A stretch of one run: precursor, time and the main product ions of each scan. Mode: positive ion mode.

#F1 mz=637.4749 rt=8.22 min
strong, above 50% of base peak: [559.418 637.466]
medium, 10-50%: [560.422 554.463 555.460 561.420]
weak, below 10%: [133.082 628.955 629.446 556.477]

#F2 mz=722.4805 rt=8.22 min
strong, above 50% of base peak: [642.515]
medium, 10-50%: [643.518 626.515 647.463 627.527]
weak, below 10%: [644.511 628.531 585.438 625.485 598.490]

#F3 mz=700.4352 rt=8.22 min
strong, above 50% of base peak: [603.443]
medium, 10-50%: [604.445 585.435 605.450 619.420]
weak, below 10%: [620.419 575.385 145.013 621.421 601.439]

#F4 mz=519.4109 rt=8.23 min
strong, above 50% of base peak: [510.891 519.405 511.394]
medium, 10-50%: [173.153 513.369 513.871 115.111 511.894 269.718 311.293]

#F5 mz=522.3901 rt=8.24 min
strong, above 50% of base peak: [522.383 510.891 511.393 513.371 519.405 173.152 519.908]
medium, 10-50%: [513.869 311.293 511.895]

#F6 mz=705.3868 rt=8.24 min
strong, above 50% of base peak: [705.380]
medium, 10-50%: [585.430 586.435]
weak, below 10%: [365.134 625.492 239.086 605.448 283.111 603.444 604.451]

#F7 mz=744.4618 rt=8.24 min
strong, above 50% of base peak: [647.470]
medium, 10-50%: [173.153 115.111 231.194 648.475 233.174 117.089 269.719 175.131 347.278]

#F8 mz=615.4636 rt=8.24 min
strong, above 50% of base peak: [615.455]
medium, 10-50%: [606.941 607.438]
weak, below 10%: [607.965 613.435 612.456 133.083 538.434 333.187 519.241]

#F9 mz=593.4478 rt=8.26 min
strong, above 50% of base peak: [593.441]
medium, 10-50%: [584.931 585.435]
weak, below 10%: [587.904 585.929 102.067 177.111 458.787 591.372 585.237]

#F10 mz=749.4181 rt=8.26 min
strong, above 50% of base peak: [173.153 749.408 231.195]
medium, 10-50%: [269.718 629.458 115.111 233.173 327.760 743.058 214.154]

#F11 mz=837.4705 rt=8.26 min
strong, above 50% of base peak: [837.463]
medium, 10-50%: [717.510 736.522 718.516 737.529]
weak, below 10%: [719.515 735.520 835.597 749.412 270.137]

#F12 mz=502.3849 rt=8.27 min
strong, above 50% of base peak: [173.153 175.132 117.091 233.174]
medium, 10-50%: [115.112 499.393 291.217 231.195 407.299 349.256]

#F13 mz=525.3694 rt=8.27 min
strong, above 50% of base peak: [522.385 522.884 521.883]
medium, 10-50%: [513.869 525.363 514.372 513.368 173.153 523.386 243.176]

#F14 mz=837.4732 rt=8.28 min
strong, above 50% of base peak: [717.515 718.514]
medium, 10-50%: [736.524 714.562 737.515 835.535 758.566 255.165 738.541 349.193]

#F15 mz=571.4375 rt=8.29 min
strong, above 50% of base peak: [562.916 133.085 155.097]
medium, 10-50%: [563.418 439.257 543.397 568.486 421.845 432.289 563.133]

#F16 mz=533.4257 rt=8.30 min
strong, above 50% of base peak: [533.419]
medium, 10-50%: [530.838 530.868 522.858 289.237 522.358 530.368 521.359 525.412 531.838]

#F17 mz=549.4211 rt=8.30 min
strong, above 50% of base peak: [549.415 540.900]
medium, 10-50%: [541.407 133.086 245.136 541.905 543.881]
weak, below 10%: [227.133 342.301 547.399]

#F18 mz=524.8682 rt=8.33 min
strong, above 50% of base peak: [522.384 521.882 524.862]
medium, 10-50%: [513.871 513.370 522.885 173.152 243.176 214.155 514.373]

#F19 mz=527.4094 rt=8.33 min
strong, above 50% of base peak: [524.360 524.862]
medium, 10-50%: [525.365 527.403 518.889 519.390]
weak, below 10%: [525.866 133.085 519.892 521.866]

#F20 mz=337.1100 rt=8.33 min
strong, above 50% of base peak: [167.145 133.086 217.085 220.027 290.210]

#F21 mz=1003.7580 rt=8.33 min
strong, above 50% of base peak: [173.153 231.196]
medium, 10-50%: [115.111 289.235 347.278 291.216 174.155 233.176 348.287 175.131]

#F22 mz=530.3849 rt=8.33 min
strong, above 50% of base peak: [519.390 527.906 527.403 521.362 518.888]
medium, 10-50%: [530.379 519.888 521.860 133.087 525.286]

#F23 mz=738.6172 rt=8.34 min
strong, above 50% of base peak: [145.121]
medium, 10-50%: [173.153 217.178 175.133 289.237 231.194 117.091 361.293 174.143 233.175]

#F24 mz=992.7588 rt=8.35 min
strong, above 50% of base peak: [992.745]
medium, 10-50%: [975.722]
weak, below 10%: [171.140 219.061 566.403 177.119 311.263 454.034 126.066 283.138]

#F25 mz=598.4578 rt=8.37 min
strong, above 50% of base peak: [598.451 596.509 589.938]
medium, 10-50%: [590.442 157.121 579.483 592.912 595.920 592.423 477.346]

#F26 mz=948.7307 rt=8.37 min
strong, above 50% of base peak: [948.717]
medium, 10-50%: [931.681]
weak, below 10%: [133.086 157.127 97.107 310.190 330.738 520.392 872.629 174.155]

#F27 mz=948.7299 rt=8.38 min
strong, above 50% of base peak: [948.719]
weak, below 10%: [931.692 133.086 139.041 169.128 334.858 97.102 259.147 270.702 279.191]

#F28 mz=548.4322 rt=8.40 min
strong, above 50% of base peak: [548.426 539.912 540.415]
medium, 10-50%: [173.155 115.111 540.914 541.417 542.391 542.892]
weak, below 10%: [243.178]

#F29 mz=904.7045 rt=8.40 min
strong, above 50% of base peak: [904.694]
weak, below 10%: [887.687 341.341 901.656 354.931 221.135 868.453 133.085 135.079 139.146]

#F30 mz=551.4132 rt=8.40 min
strong, above 50% of base peak: [548.426 548.927 540.415 539.908 173.153 540.914]
medium, 10-50%: [269.718 549.423 542.895 542.390]

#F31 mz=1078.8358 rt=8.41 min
strong, above 50% of base peak: [289.240 285.156 256.234 231.194 1062.798 115.101 173.154 521.409 592.499]
medium, 10-50%: [311.287]

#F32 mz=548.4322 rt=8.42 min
strong, above 50% of base peak: [548.426 539.911]
medium, 10-50%: [540.414 173.152 542.391 542.889 540.915 269.717 115.111 298.740]

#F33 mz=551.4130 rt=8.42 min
strong, above 50% of base peak: [540.415 548.926 548.424 539.911 549.425]
medium, 10-50%: [115.111 542.388 173.152 542.892 540.914]

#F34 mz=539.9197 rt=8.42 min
strong, above 50% of base peak: [539.912 173.152 269.719]
medium, 10-50%: [117.090 115.112 233.172 231.196 298.738 299.242 327.761]

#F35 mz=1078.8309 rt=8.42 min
strong, above 50% of base peak: [1078.819]
weak, below 10%: [173.150 115.110 1065.825 227.201 174.155 1054.112 231.195 619.266 115.073]

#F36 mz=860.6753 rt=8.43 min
strong, above 50% of base peak: [860.668]
medium, 10-50%: [843.637 175.131]
weak, below 10%: [233.174 177.107 133.083 844.622 356.783 115.112 407.328]

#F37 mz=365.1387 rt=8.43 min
strong, above 50% of base peak: [365.135]
weak, below 10%: [243.094 137.127 151.099 141.118 105.068]

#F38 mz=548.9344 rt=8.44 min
strong, above 50% of base peak: [539.913 548.928 540.414]
medium, 10-50%: [173.153 542.389 540.915 542.891 115.111 269.718 231.194]

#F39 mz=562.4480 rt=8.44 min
strong, above 50% of base peak: [554.926 559.890 560.867 553.931 551.381]
medium, 10-50%: [560.435 559.383 560.392 231.199 115.113]

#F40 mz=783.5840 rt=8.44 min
strong, above 50% of base peak: [781.094 783.573 780.594 393.298 781.597]
medium, 10-50%: [413.268 394.297 173.151 115.110 395.305]

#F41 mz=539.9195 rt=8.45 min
strong, above 50% of base peak: [539.912 173.153]
medium, 10-50%: [115.111 231.195 269.719 298.739 233.173 117.091 214.154 272.197]

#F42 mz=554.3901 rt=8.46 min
strong, above 50% of base peak: [551.406 550.902 551.907]
medium, 10-50%: [554.385 542.892 552.408 173.153 542.390 543.391]
weak, below 10%: [115.112]

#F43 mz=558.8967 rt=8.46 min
strong, above 50% of base peak: [553.927 550.378]
medium, 10-50%: [550.883 551.390 231.193 173.150 280.185 309.204 289.239 115.110]

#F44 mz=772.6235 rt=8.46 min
strong, above 50% of base peak: [772.615]
medium, 10-50%: [173.155 755.588]
weak, below 10%: [233.175 214.153 115.111 231.194 133.084 289.234 756.592]

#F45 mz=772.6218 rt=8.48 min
strong, above 50% of base peak: [772.613]
medium, 10-50%: [755.586 173.154]
weak, below 10%: [233.172 269.720 117.091 115.112 177.109 356.780 231.194]

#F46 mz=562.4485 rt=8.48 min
strong, above 50% of base peak: [562.443]
medium, 10-50%: [553.924 559.384 559.894 554.429 558.888 117.088 560.392]
weak, below 10%: [550.877 554.932]

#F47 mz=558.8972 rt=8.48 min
strong, above 50% of base peak: [558.890]
medium, 10-50%: [550.377 550.877 553.924 115.110 173.153 554.430 231.195 551.380]
weak, below 10%: [289.236]

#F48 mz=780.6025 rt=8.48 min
strong, above 50% of base peak: [780.593]
medium, 10-50%: [777.568 778.563]
weak, below 10%: [231.193 233.171 115.110 173.152 772.077 289.239 773.108]

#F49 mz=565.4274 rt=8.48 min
strong, above 50% of base peak: [562.942 562.442 565.419]
medium, 10-50%: [563.443 554.432 553.928 173.153 231.191 542.895]
weak, below 10%: [562.373]

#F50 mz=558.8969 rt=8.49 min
strong, above 50% of base peak: [558.891]
medium, 10-50%: [550.378 115.111 173.153 554.435 550.883 553.929 555.389 289.236 539.912]

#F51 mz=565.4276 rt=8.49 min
strong, above 50% of base peak: [562.942 565.419 562.439 563.443]
medium, 10-50%: [554.429 117.091 562.370 553.931 173.151 298.736]

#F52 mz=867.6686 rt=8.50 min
strong, above 50% of base peak: [867.657]
medium, 10-50%: [117.092 231.193 233.174 173.153]
weak, below 10%: [115.075 859.654 289.235 598.456 115.109]

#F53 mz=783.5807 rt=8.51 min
strong, above 50% of base peak: [781.095 780.595 783.575]
medium, 10-50%: [781.597 173.153 115.111]
weak, below 10%: [231.197 233.174 117.089 116.116]

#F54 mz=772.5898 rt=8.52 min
strong, above 50% of base peak: [772.585]
medium, 10-50%: [231.195 117.089 173.154 115.111 233.173 291.220 770.594 270.221 250.197]

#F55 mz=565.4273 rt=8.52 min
strong, above 50% of base peak: [562.438 562.943]
medium, 10-50%: [563.444 554.425 553.923 562.368 173.153 562.866 115.110 542.377]

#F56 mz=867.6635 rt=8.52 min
strong, above 50% of base peak: [867.655]
medium, 10-50%: [173.152 115.111 233.174 231.195]
weak, below 10%: [117.090 174.148 115.074 482.368 283.264]

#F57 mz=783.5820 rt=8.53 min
strong, above 50% of base peak: [781.095 780.594 783.574]
medium, 10-50%: [781.597]
weak, below 10%: [173.153 231.195 115.110 117.091 772.081 175.132]

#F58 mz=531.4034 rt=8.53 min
strong, above 50% of base peak: [173.153 117.090 175.131 233.172 115.113]
medium, 10-50%: [291.213 231.195 349.255 523.379 203.163]

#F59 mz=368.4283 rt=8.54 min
strong, above 50% of base peak: [368.424]
medium, 10-50%: [366.140]
weak, below 10%: [117.095 365.144 225.884 233.230 303.140]

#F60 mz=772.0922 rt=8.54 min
strong, above 50% of base peak: [173.152]
medium, 10-50%: [385.804 231.197 327.758 289.235 117.089 233.173 290.238 115.111 269.717]

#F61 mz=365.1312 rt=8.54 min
strong, above 50% of base peak: [365.136]
weak, below 10%: [135.079 243.101 218.855 254.283 350.201 363.270]

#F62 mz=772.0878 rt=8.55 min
strong, above 50% of base peak: [772.080]
medium, 10-50%: [173.152 115.110 231.196 117.090 233.174 175.132 298.736 289.236 291.216]

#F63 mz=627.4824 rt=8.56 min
strong, above 50% of base peak: [627.473]
medium, 10-50%: [233.175 625.456 624.789 619.449 619.962 621.108 157.122 117.087 624.532]

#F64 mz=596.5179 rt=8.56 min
strong, above 50% of base peak: [579.482]
medium, 10-50%: [580.482 341.338 221.135 327.197 581.482]
weak, below 10%: [177.109 133.088 313.306 269.251]

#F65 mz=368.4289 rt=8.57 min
strong, above 50% of base peak: [368.425]
medium, 10-50%: [366.138]
weak, below 10%: [353.004 142.107 301.222 131.077 268.262 351.187 365.142 175.021]

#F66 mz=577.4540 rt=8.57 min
strong, above 50% of base peak: [568.932 173.152 569.433 175.130 571.403]
medium, 10-50%: [117.091 298.737 328.268 569.940 269.718]

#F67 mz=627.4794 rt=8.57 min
strong, above 50% of base peak: [627.473]
medium, 10-50%: [625.129 625.453 618.959 624.933 624.537 619.457 624.804 619.783 157.123]

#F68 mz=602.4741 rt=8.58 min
strong, above 50% of base peak: [272.199 291.217 173.984 242.156 289.239 117.093 174.160 231.199 437.234 453.336]

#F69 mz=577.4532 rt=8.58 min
strong, above 50% of base peak: [577.448]
medium, 10-50%: [568.933 569.434 571.410 173.154 571.913]
weak, below 10%: [298.739 231.189 115.111 569.933]

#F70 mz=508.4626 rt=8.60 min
strong, above 50% of base peak: [491.429]
medium, 10-50%: [492.435 239.146 133.085]
weak, below 10%: [341.337 493.433 508.457 342.343 117.092 175.130]

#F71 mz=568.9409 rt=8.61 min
strong, above 50% of base peak: [568.933]
medium, 10-50%: [173.153 231.195 269.718 298.739 289.234 117.091 327.764 115.111 214.154]

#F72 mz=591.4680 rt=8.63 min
strong, above 50% of base peak: [591.464]
medium, 10-50%: [589.415 583.957 588.912 589.920 582.940 583.455]
weak, below 10%: [585.743 588.411 173.153]

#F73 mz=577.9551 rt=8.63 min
strong, above 50% of base peak: [577.949 568.934]
medium, 10-50%: [569.435 173.153 569.937 571.412 115.111 117.090 231.195 571.913]

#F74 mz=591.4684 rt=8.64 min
strong, above 50% of base peak: [591.461]
medium, 10-50%: [588.909 588.417 582.948 589.405]
weak, below 10%: [583.452 173.153 568.936 583.962 231.193]

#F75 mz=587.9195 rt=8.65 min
strong, above 50% of base peak: [587.911 579.397]
medium, 10-50%: [586.098 582.948 579.901 568.940 585.455 173.154 584.424 270.219]

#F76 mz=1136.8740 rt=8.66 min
strong, above 50% of base peak: [1136.863]
weak, below 10%: [173.152 231.196 115.111 117.090 1119.834 289.238 347.274 1120.860 174.156]

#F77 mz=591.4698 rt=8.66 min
strong, above 50% of base peak: [591.463]
medium, 10-50%: [582.946 588.413]
weak, below 10%: [583.451 589.401 588.915 231.193 587.912 173.154 117.091]

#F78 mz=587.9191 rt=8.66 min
strong, above 50% of base peak: [586.095 173.152 580.424 579.905 583.449 579.397 582.953]
medium, 10-50%: [117.091 584.912 584.409]

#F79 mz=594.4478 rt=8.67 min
strong, above 50% of base peak: [591.965 591.462 594.443]
medium, 10-50%: [592.464 583.447 583.955 590.891]
weak, below 10%: [582.950 115.110 231.190]

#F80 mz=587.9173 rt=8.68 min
strong, above 50% of base peak: [587.911]
medium, 10-50%: [579.398 580.405 582.946 583.449 173.151]
weak, below 10%: [115.112 580.759 586.101 585.122]

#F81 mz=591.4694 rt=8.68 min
strong, above 50% of base peak: [591.463]
medium, 10-50%: [588.913 588.411]
weak, below 10%: [582.948 583.448 587.911 589.413 568.930 173.152 579.896]

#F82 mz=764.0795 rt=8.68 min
strong, above 50% of base peak: [173.153 231.197]
medium, 10-50%: [233.173 289.237 117.090 291.213 175.133 115.111 761.573 174.158]

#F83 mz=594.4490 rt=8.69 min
strong, above 50% of base peak: [591.965 591.462 594.442 592.464]
medium, 10-50%: [173.152 583.447 582.948 590.886]
weak, below 10%: [591.891 583.956]

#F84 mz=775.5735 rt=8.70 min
strong, above 50% of base peak: [772.584 173.153 773.085 772.077 115.111]
medium, 10-50%: [231.194 773.581 117.091 233.174 298.740]

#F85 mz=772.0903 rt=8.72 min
strong, above 50% of base peak: [772.080]
medium, 10-50%: [173.153 231.195 233.174 269.719 289.237 115.111 298.738 117.090 175.130]

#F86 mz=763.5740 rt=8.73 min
strong, above 50% of base peak: [173.153 231.195]
medium, 10-50%: [289.236 117.090 115.111 175.132 233.174 763.566 291.218 347.277]

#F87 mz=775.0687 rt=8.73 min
strong, above 50% of base peak: [772.582 772.080 173.153]
medium, 10-50%: [773.080 231.195 115.111 775.058 117.090 233.173 289.236]

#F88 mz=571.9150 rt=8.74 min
strong, above 50% of base peak: [173.153 569.435 568.932 569.934]
medium, 10-50%: [115.110 231.195 214.154 272.196 269.718 243.177]

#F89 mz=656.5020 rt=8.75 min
strong, above 50% of base peak: [656.492]
medium, 10-50%: [648.480 117.090 647.977 157.122 291.209 654.458 653.960 337.089 345.230]

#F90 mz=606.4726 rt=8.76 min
strong, above 50% of base peak: [606.465]
medium, 10-50%: [597.956 173.150 598.455 599.449 598.955 568.947 600.422 233.176 483.876]

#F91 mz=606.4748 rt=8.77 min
strong, above 50% of base peak: [606.467]
medium, 10-50%: [597.954 598.453]
weak, below 10%: [231.194 173.152 115.111 598.957 600.431 600.923 117.092]

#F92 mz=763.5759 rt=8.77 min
strong, above 50% of base peak: [173.153 231.194]
medium, 10-50%: [233.174 175.133 763.568 117.091 115.110 289.237 407.298 349.258]

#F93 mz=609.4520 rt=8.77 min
strong, above 50% of base peak: [606.467 609.448 606.968 607.467]
medium, 10-50%: [173.153 597.948 269.716 598.459 115.112 600.427]

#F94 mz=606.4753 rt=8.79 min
strong, above 50% of base peak: [606.468]
medium, 10-50%: [597.954 598.454]
weak, below 10%: [598.954 173.153 115.111 269.718 600.935 298.738 117.089]

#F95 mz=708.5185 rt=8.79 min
strong, above 50% of base peak: [663.454 439.202 495.266 383.139 664.454]
medium, 10-50%: [496.268 440.205 365.133 327.075 384.143]

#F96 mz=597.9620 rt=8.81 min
strong, above 50% of base peak: [173.152]
medium, 10-50%: [269.721 291.212 115.111 233.176 231.196 175.130 298.739 327.763 117.091]

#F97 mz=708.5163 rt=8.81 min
strong, above 50% of base peak: [708.510 439.204 663.453 383.140 664.456 327.075]
medium, 10-50%: [495.264 365.136 607.393 440.206]

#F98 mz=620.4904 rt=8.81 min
strong, above 50% of base peak: [620.483]
medium, 10-50%: [173.152 618.128 612.466 617.795 233.174 617.937 617.446 298.740 117.090]

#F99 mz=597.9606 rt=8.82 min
strong, above 50% of base peak: [597.955 173.153]
medium, 10-50%: [269.718 115.111 231.195 298.738 233.175 175.131 327.760 214.153]

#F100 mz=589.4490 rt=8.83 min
strong, above 50% of base peak: [173.153 231.194 587.750 115.110]
medium, 10-50%: [586.772 233.174 117.091 349.258 175.133 582.412]

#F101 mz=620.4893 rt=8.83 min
strong, above 50% of base peak: [620.483]
medium, 10-50%: [617.464 233.177 117.091 173.154 611.969]
weak, below 10%: [616.932 115.111 618.447 612.472]

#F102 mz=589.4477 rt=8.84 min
strong, above 50% of base peak: [173.153 233.173 117.090 291.213]
medium, 10-50%: [115.111 175.133 231.194 587.755 174.158 586.768]

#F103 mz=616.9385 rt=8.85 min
strong, above 50% of base peak: [616.933]
medium, 10-50%: [611.970 173.152 231.193 608.420 613.434 612.468]
weak, below 10%: [115.111 609.424 614.439]

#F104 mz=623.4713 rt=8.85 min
strong, above 50% of base peak: [620.483 620.986 623.467]
medium, 10-50%: [621.486 619.446 173.153 617.804 612.472 611.971]
weak, below 10%: [117.090]

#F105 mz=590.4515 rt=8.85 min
strong, above 50% of base peak: [173.153]
medium, 10-50%: [175.131 233.174 117.090 231.194 115.110 291.216 587.751 349.258 588.088]

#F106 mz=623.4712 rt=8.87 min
strong, above 50% of base peak: [620.483 620.985 623.464]
medium, 10-50%: [621.487 173.152 611.973]
weak, below 10%: [117.092 620.913 619.912 597.957]

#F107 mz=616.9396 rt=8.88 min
strong, above 50% of base peak: [616.934]
medium, 10-50%: [608.926 612.471 173.154 115.111 608.421 611.973]
weak, below 10%: [117.090 613.434 231.192]

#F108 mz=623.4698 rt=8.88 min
strong, above 50% of base peak: [620.986 620.485 621.485]
medium, 10-50%: [623.463 173.154 619.908]
weak, below 10%: [620.413 115.111 611.973 598.462]

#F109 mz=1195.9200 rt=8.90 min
strong, above 50% of base peak: [173.151 115.113 786.046 1192.366 611.414]
medium, 10-50%: [873.663 365.275 690.295 360.149 919.263]

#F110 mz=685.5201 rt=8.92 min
strong, above 50% of base peak: [685.514]
medium, 10-50%: [611.424 611.924 682.987 682.536 681.890 612.930 677.500 683.501 664.455]

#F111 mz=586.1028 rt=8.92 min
strong, above 50% of base peak: [173.153 233.174 175.131]
medium, 10-50%: [291.216 117.090 586.098 231.197 580.754 115.112 584.447]

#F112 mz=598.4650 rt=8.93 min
strong, above 50% of base peak: [173.153]
medium, 10-50%: [269.719 231.195 298.739 115.111 233.174 327.760 117.090 243.175 299.241]

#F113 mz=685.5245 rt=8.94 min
strong, above 50% of base peak: [685.516]
medium, 10-50%: [611.430 683.172 683.491 611.920 677.517 214.151 683.984 429.275 605.397]

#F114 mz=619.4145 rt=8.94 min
strong, above 50% of base peak: [616.931 619.412 617.433]
medium, 10-50%: [617.796 117.090 612.466 611.969 173.152 115.109 233.173]

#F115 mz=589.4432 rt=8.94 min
strong, above 50% of base peak: [173.153]
medium, 10-50%: [231.194 175.132 233.174 291.215 115.111 117.090 587.751 581.430 349.261]

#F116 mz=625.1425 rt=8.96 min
strong, above 50% of base peak: [623.468 622.961]
medium, 10-50%: [623.142 618.137 173.152 617.804 619.121 619.449 117.090 233.175]

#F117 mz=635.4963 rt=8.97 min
strong, above 50% of base peak: [635.489]
medium, 10-50%: [626.973 173.154 627.975]
weak, below 10%: [117.092 269.721 627.480 629.448 231.192 633.563]

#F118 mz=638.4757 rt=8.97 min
strong, above 50% of base peak: [635.489 638.469 635.987]
medium, 10-50%: [636.487 626.975 627.478 231.194 173.152]
weak, below 10%: [115.111 117.090]

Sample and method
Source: Homo sapiens
MS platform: maXis
Sample: material: skin swab
Title: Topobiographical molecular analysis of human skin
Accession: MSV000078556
